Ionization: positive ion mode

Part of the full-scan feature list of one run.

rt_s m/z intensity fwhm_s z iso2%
224 272.933 9.8e3 24 - -
224 185.022 6.1e3 84 - -
225 257.975 6.7e3 4 - -
225 337.228 8.6e3 3 1 -
225 771.371 4.6e3 2 2 -
225 264.121 5.2e3 3 - -
226 219.896 3.6e3 15 - -
226 773.163 1.2e4 3 2 -
227 772.914 7.4e3 3 2 -
227 914.693 4.4e3 3 - -
227 914.092 1.2e4 3 - -
227 914.292 1.1e4 3 - -
227 761.744 1.1e4 3 3 -
227 913.892 9.1e3 3 1 -
227 914.495 8.3e3 3 - -
227 913.688 3.6e3 3 - -
228 385.147 1.9e4 3 1 -
228 761.587 7.7e3 22 3 -
228 505.721 1.4e4 3 2 -
228 855.405 4.4e3 3 1 -
229 282.907 3.7e3 4 - -
229 204.174 3.6e3 3 - -
230 802.425 4.3e3 3 3 -
230 676.799 7.6e3 3 2 -
230 257.979 6.4e3 5 - -
230 657.829 4.8e3 2 2 -
230 315.178 3.6e3 4 - -
232 393.224 9.4e3 4 - -
232 317.210 4.6e3 3 - -
232 177.952 3.8e3 38 - -
232 353.233 1.0e4 3 1 -
232 282.907 4.2e3 4 - -
233 257.975 6.3e3 5 - -
233 714.804 3.6e3 3 - -
234 758.568 9.7e3 22 - -
235 784.580 4.4e3 21 - -
235 782.565 7.8e3 24 1 -
236 480.335 9.2e3 3 1 -
236 759.572 4.9e3 17 - -
236 724.523 4.3e3 9 - -
236 909.243 4.0e3 2 - -
236 255.068 3.5e3 1 - -
236 485.107 1.4e4 3 1 29
236 301.074 7.9e3 3 - -
236 399.770 5.2e3 24 - -
236 477.107 4.3e3 2 - -
236 272.936 9.1e3 2 - -
237 760.582 1.8e4 23 1 -
237 257.979 5.9e3 7 - -
237 808.573 3.8e3 3 - -
239 786.598 6.5e3 25 - -
240 724.526 3.6e3 9 - -
240 714.373 7.7e3 3 3 -
240 750.541 4.6e3 25 - -
241 280.098 9.0e3 1 - -
241 272.933 1.0e4 14 - -
241 282.903 4.7e3 14 - -
242 810.608 4.2e3 3 - -
242 236.999 3.6e3 40 - -
243 738.054 8.5e3 3 3 -
243 257.975 6.2e3 12 - -
243 779.737 5.8e3 3 3 -
244 846.952 5.4e3 4 3 -
245 846.781 4.2e3 4 3 -
248 296.117 4.2e3 3 - -
248 830.443 4.3e3 4 2 -
248 299.111 9.9e3 3 - -
250 771.077 7.9e3 3 3 -
251 272.936 8.9e3 4 - -
252 213.146 3.8e3 3 - -
253 471.183 1.0e4 3 1 -
253 165.046 4.6e3 174 - -
253 231.908 8.4e3 229 - -
253 357.136 4.0e3 5 - -
254 261.110 7.1e3 3 - -
254 257.979 5.8e3 9 - -
254 272.933 1.0e4 9 - -
255 307.180 7.4e3 3 1 -
255 758.567 3.7e3 13 - -
255 282.907 4.5e3 7 - -
256 314.134 5.3e3 3 1 -
256 239.969 1.0e4 4 - -
256 439.161 4.3e3 3 - -
257 479.143 2.4e4 3 1 106
257 292.076 3.9e3 4 - -
257 290.073 8.7e3 4 1 46
257 219.896 4.0e3 20 - -
258 202.216 8.5e3 3 - -
259 257.979 5.8e3 2 - -
259 353.227 4.2e3 3 - -
259 245.135 4.0e3 4 - -
259 219.899 3.7e3 3 - -
261 199.182 1.9e4 3 1 -
261 272.936 9.8e3 3 - -
261 262.239 6.8e3 3 - -
261 262.236 6.0e3 3 - -
263 257.979 5.8e3 2 - -
264 245.135 8.3e3 4 - -
264 163.074 4.6e3 3 - -
264 245.138 7.5e3 4 - -
264 247.154 3.7e3 2 - -
265 257.975 5.7e3 3 - -
265 375.216 3.6e3 3 - -
266 210.186 3.6e3 3 - -
267 219.899 4.4e3 7 - -
267 282.903 4.3e3 3 - -
268 257.979 5.2e3 2 - -
269 272.933 9.8e3 7 - -
271 318.878 1.2e4 1 - -
271 188.919 1.1e4 1 - -
271 280.100 6.8e3 3 - -
271 100.112 4.2e3 1 - -
271 282.907 4.4e3 2 - -
273 129.979 3.6e3 96 - -
273 236.999 3.7e3 19 - -
274 282.903 4.5e3 2 - -
274 557.219 3.6e3 3 - -
274 272.933 1.0e4 3 - -
276 760.588 6.2e3 4 - -
276 257.975 5.7e3 10 - -
276 287.173 1.1e4 3 1 -
276 282.907 4.6e3 2 - -
277 265.190 4.2e3 3 - -
277 216.950 3.9e3 92 - -
277 367.135 1.0e4 3 1 -
277 301.075 6.6e3 8 1 -
277 282.903 4.8e3 5 - -
278 130.966 2.3e4 164 - -
278 250.177 1.5e4 7 - -
280 279.092 1.1e4 230 - -
280 272.933 1.0e4 4 - -
281 257.975 6.0e3 32 - -
281 362.196 5.1e3 3 - -
282 271.188 9.7e3 4 - -
282 171.992 4.4e3 161 - -
282 208.943 4.9e3 155 - -
283 225.195 2.2e4 3 - -
283 344.211 4.8e3 3 1 -
284 308.125 5.4e3 3 - -
284 82.014 4.4e3 232 - -
285 156.041 5.8e3 227 - -
287 359.290 7.7e3 3 1 -
287 260.166 9.3e3 6 - -
288 257.979 5.6e3 3 - -
289 255.945 2.1e4 225 - -
290 126.989 5.2e3 153 - -
290 282.907 5.1e3 9 - -
290 169.045 5.5e3 80 - -
292 309.130 6.8e3 3 - -
292 255.157 4.1e3 3 - -
294 219.896 4.8e3 34 - -
294 171.140 3.8e3 3 - -
295 158.960 9.6e3 153 - -
295 239.966 1.3e4 91 - -
296 318.299 4.3e3 2 - -
298 282.903 4.8e3 11 - -
298 344.218 3.6e3 3 - -
298 299.197 6.9e3 3 1 -
299 357.202 3.5e3 2 - -
299 358.226 3.6e3 4 - -
299 288.291 7.5e3 4 1 -
299 112.978 1.4e4 185 - -
299 385.305 8.7e3 3 1 -
300 134.117 8.6e3 177 - -
300 90.526 5.2e3 126 - -
301 88.953 2.0e4 1 - -
301 280.099 1.0e4 2 - -
301 151.035 7.1e3 118 - -
301 229.143 4.5e3 7 - -
301 77.039 4.3e3 2 - -
301 100.112 3.9e3 1 - -
301 129.979 3.7e3 99 - -
302 254.246 5.1e3 4 - -
302 272.257 7.7e3 4 - -
303 218.151 5.0e3 154 - -
304 256.954 4.4e3 193 - -
306 443.233 6.9e3 3 1 -
306 215.158 2.1e4 3 1 -
306 491.228 1.5e4 3 1 49
306 535.204 7.9e3 3 1 105
306 318.106 6.9e3 3 - -
306 320.103 3.6e3 3 - -
310 348.989 4.5e3 5 - -
310 350.986 4.3e3 4 - -
310 348.214 4.3e3 3 - -
310 301.075 3.9e3 33 1 -
310 214.252 1.5e4 3 1 -
312 256.299 6.4e3 3 - -
312 282.907 5.0e3 2 - -
313 230.246 2.2e4 2 1 -
314 230.249 2.4e4 3 1 -
314 228.267 4.2e3 4 - -
314 257.975 5.0e3 12 - -
315 344.277 5.8e3 3 1 -
316 238.216 5.1e3 4 1 -
317 272.933 1.0e4 7 - -
317 462.341 4.3e3 3 - -
318 219.896 3.8e3 3 - -
319 174.127 1.1e4 3 1 -
320 790.555 3.6e3 42 - -
320 280.263 2.4e4 3 1 -
320 282.903 5.1e3 14 - -
320 298.273 4.7e3 3 - -
320 209.190 4.3e3 6 1 -
321 168.023 3.7e3 64 - -
321 324.236 7.9e3 3 1 -
322 169.045 5.4e3 55 - -
322 168.028 3.5e3 3 - -
323 185.115 4.7e3 37 - -
324 219.896 4.1e3 6 - -
324 453.166 6.6e3 3 1 -
325 272.933 1.0e4 8 - -
325 453.171 6.8e3 5 - -
325 415.210 6.8e3 4 1 -
325 437.192 1.9e4 4 1 5
325 514.315 3.9e3 4 1 -
325 358.294 6.5e3 3 1 -
327 268.261 4.3e3 3 - -
327 362.173 5.1e3 4 - -
327 482.322 5.0e3 3 1 -
327 325.138 7.4e3 3 1 -
327 307.128 6.3e3 4 1 -
327 159.076 5.8e3 3 - -
328 238.109 1.5e4 3 2 -
328 521.219 4.0e3 4 1 -
328 219.896 3.9e3 3 - -
328 257.975 4.4e3 3 - -
329 337.233 4.6e3 6 - -
329 293.208 8.5e3 6 1 -
329 231.904 5.5e3 3 - -
330 468.307 6.7e3 3 1 -
330 395.325 5.6e3 4 - -
330 226.145 3.7e3 4 - -
330 168.028 3.6e3 3 - -
331 88.953 2.0e4 1 - -
331 318.876 1.0e4 1 - -
331 280.099 8.4e3 2 - -
331 273.955 7.9e3 14 - -
331 399.209 4.4e3 2 - -
331 167.012 2.2e4 173 - -
331 184.002 1.2e4 227 - -
331 457.231 5.0e3 4 - -
331 627.532 4.5e3 47 - -
331 539.208 1.2e4 3 1 5
332 219.899 3.7e3 2 - -
332 531.266 6.1e3 3 1 -
333 258.278 4.4e3 3 1 -
333 272.200 8.8e3 3 1 -
333 318.299 7.8e3 4 1 -
334 219.896 3.6e3 24 - -
334 257.975 4.5e3 2 - -
334 301.075 3.6e3 8 - -
335 282.903 5.0e3 22 - -
336 272.933 9.6e3 5 - -
336 455.384 1.3e4 3 1 -
336 426.261 4.8e3 3 1 -
337 382.315 9.7e3 3 1 -
337 215.092 5.2e3 69 - -
337 175.132 6.3e3 3 - -
337 703.573 4.4e3 31 - -
337 104.106 1.8e4 4 1 -
337 253.633 1.3e4 3 2 -
338 490.288 6.5e3 4 1 15
338 552.261 5.2e3 3 1 -
338 321.130 4.4e3 4 1 -
338 301.147 4.3e3 2 - -
339 319.158 4.7e3 4 1 -
339 396.309 3.7e3 3 1 -
340 257.975 4.5e3 5 - -
341 350.254 6.3e3 5 - -
342 273.955 4.3e3 11 - -
343 228.270 2.2e4 3 - -
343 272.933 9.7e3 23 - -
344 322.271 1.1e4 3 1 -
344 284.292 9.5e3 3 1 -
344 252.269 5.9e3 3 1 -
344 149.060 4.7e3 3 - -
345 264.268 5.0e3 3 - -
346 416.337 1.5e4 3 1 -
347 410.265 5.0e3 3 1 -
347 257.975 4.3e3 10 - -
347 185.114 4.8e3 51 - -
348 374.316 1.1e4 3 1 -
348 266.638 2.5e4 5 2 -
348 578.276 7.7e3 4 1 -
348 516.306 1.2e4 5 1 8
348 242.282 8.6e3 4 - -
348 308.614 4.4e3 5 2 -
350 502.292 1.3e4 7 1 11
350 482.325 6.7e3 3 1 -
350 255.193 1.7e4 3 1 -
350 304.299 7.6e3 3 1 -
350 258.278 6.7e3 3 1 -
351 277.236 5.3e3 4 - -
351 361.272 4.8e3 11 - -
351 603.533 3.9e3 65 - -
352 343.245 1.7e4 3 1 -
352 511.158 1.5e4 4 1 -
352 321.261 1.1e4 3 - -
352 527.131 9.1e3 4 1 13
352 282.907 4.9e3 2 - -
353 256.299 4.8e3 4 1 -
353 478.291 1.2e4 4 1 8
353 302.306 9.4e3 3 1 -
354 415.353 1.8e4 3 1 4
354 542.320 7.4e3 3 1 -
354 126.993 4.0e3 3 - -
355 279.647 1.7e4 3 2 -
355 273.955 3.6e3 6 - -
355 544.337 1.4e4 3 1 8
356 291.646 3.8e3 3 - -
356 440.275 3.6e3 3 1 -
357 126.989 4.7e3 22 - -
357 282.903 4.5e3 20 - -
357 442.353 7.4e3 5 1 -
357 257.975 3.8e3 4 - -
358 260.641 9.3e3 2 2 -
358 570.276 4.9e3 3 1 -
358 526.292 1.8e4 3 1 -
359 659.247 5.5e3 4 1 -
359 603.292 8.7e3 4 - -
359 303.646 8.3e3 4 1 -
359 546.282 6.7e3 3 1 -
359 643.284 4.2e3 2 1 -
359 73.531 3.8e3 148 - -
360 473.197 1.7e4 3 1 -
360 516.240 1.4e4 3 1 -
360 258.623 1.3e4 4 2 -
360 337.272 9.6e3 4 - -
360 460.281 7.7e3 3 1 -
360 302.214 6.5e3 4 - -
360 524.279 3.7e3 3 - -
360 500.272 1.5e4 3 1 -
360 590.318 4.7e3 4 1 -
360 455.187 4.6e3 4 1 -
360 479.185 4.5e3 4 - -
360 497.198 4.0e3 4 1 -
361 88.953 1.6e4 3 - -
361 188.920 1.3e4 1 - -
361 101.950 9.5e3 1 - -
361 273.955 7.6e3 9 - -
361 319.195 5.1e3 3 - -
361 330.121 6.0e3 4 - -
361 459.355 1.9e4 3 - -
361 321.624 1.8e4 4 2 -
361 457.400 1.6e4 4 1 -
361 566.322 1.6e4 3 - -
361 271.660 1.3e4 4 2 -
361 621.282 1.2e4 4 1 -
361 520.752 1.1e4 2 - -
361 558.291 8.2e3 3 1 -
361 313.634 7.3e3 4 2 -
361 483.246 6.6e3 3 - -
361 628.290 5.8e3 4 1 -
361 627.294 5.6e3 3 - -
361 588.314 5.5e3 4 - -
362 291.646 2.0e4 4 2 -
362 539.312 7.8e3 3 2 -
362 330.616 3.6e3 3 - -
362 327.080 3.9e3 4 - -
363 436.282 2.5e4 4 1 -
363 257.979 3.7e3 3 - -
364 472.339 1.1e4 3 1 -
365 370.355 4.2e3 58 - -
365 165.987 3.8e3 3 - -
365 272.936 8.7e3 6 - -
366 61.008 6.2e3 142 - -
366 330.335 1.1e4 3 1 -
366 466.292 5.2e3 4 1 -
367 386.327 4.7e3 3 - -
367 235.169 1.7e4 3 - -
367 272.933 8.1e3 7 - -
368 81.521 2.0e4 129 - -
368 508.341 2.0e4 4 1 -
368 273.646 4.4e3 4 2 -
368 528.309 4.0e3 3 1 -
369 476.274 1.1e4 4 - -
369 492.239 8.7e3 3 - -
369 449.199 4.7e3 3 1 -
369 246.623 1.1e4 4 - -
369 506.359 7.8e3 3 1 -
369 376.330 3.9e3 3 1 -
370 570.353 1.1e4 3 1 -
370 484.280 5.2e3 4 1 -
370 335.189 4.8e3 5 - -
370 603.297 9.9e3 3 - -
370 564.311 7.6e3 4 1 21
370 336.220 7.2e3 3 - -
370 457.202 5.8e3 3 1 -
370 250.627 4.4e3 3 2 -
370 502.345 4.3e3 2 1 -
370 518.555 4.3e3 2 - -
370 500.249 4.0e3 3 1 -
370 184.073 2.2e4 3 - -
370 309.624 2.1e4 4 2 -
370 597.281 1.5e4 3 1 5
370 534.293 1.3e4 3 1 10
370 496.740 1.2e4 2 - -
370 515.313 1.1e4 3 2 -
370 240.099 1.0e4 3 - -
